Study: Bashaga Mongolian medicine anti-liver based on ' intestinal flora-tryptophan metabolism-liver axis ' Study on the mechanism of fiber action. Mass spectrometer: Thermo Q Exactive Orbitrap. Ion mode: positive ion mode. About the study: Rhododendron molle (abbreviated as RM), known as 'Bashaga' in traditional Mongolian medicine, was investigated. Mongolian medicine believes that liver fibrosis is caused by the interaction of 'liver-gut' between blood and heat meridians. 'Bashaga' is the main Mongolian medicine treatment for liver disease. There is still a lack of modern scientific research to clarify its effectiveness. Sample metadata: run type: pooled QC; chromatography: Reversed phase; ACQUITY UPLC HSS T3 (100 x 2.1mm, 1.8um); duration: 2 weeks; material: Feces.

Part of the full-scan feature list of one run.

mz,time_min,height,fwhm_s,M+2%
331.2272,4.55,2.8e5,13,-
547.3608,4.55,2.6e5,13,-
247.1697,4.55,2.6e5,15,-
425.3411,4.55,2.4e5,9,-
278.1963,4.55,2.0e5,15,-
529.3505,4.55,2.0e5,11,-
446.3112,4.55,1.9e5,18,-
429.3368,4.55,1.8e5,13,-
364.2333,4.55,1.7e5,18,-
381.2614,4.55,1.7e5,18,-
347.1851,4.55,1.7e5,11,-
415.2845,4.55,1.6e5,18,-
431.2795,4.55,1.5e5,37,-
393.3149,4.55,1.4e5,20,-
430.3044,4.55,1.4e5,11,-
217.1590,4.55,1.4e5,31,-
385.2738,4.55,1.3e5,20,-
361.2852,4.59,2.3e6,9,-
391.2846,4.59,2.2e6,11,-
379.2959,4.59,1.4e6,11,-
138.9956,4.59,6.9e5,15,-
199.9757,4.59,5.1e5,11,-
270.3158,4.59,4.6e5,15,-
473.3629,4.59,3.6e5,11,-
349.2376,4.59,3.4e5,15,-
148.1335,4.59,3.3e5,18,-
487.3053,4.59,2.7e5,18,-
224.0118,4.59,2.0e5,39,-
213.9831,4.59,2.0e5,44,-
164.0671,4.59,2.0e5,26,-
125.9645,4.59,1.7e5,33,-
220.1546,4.59,1.7e5,24,-
154.9839,4.59,1.5e5,20,-
200.9727,4.59,1.4e5,20,-
114.9674,4.59,1.3e5,37,-
473.3267,4.62,1.5e6,11,-
427.3212,4.62,7.1e5,11,-
455.3159,4.62,5.7e5,15,-
288.2899,4.62,5.1e5,11,-
439.3576,4.62,3.8e5,13,-
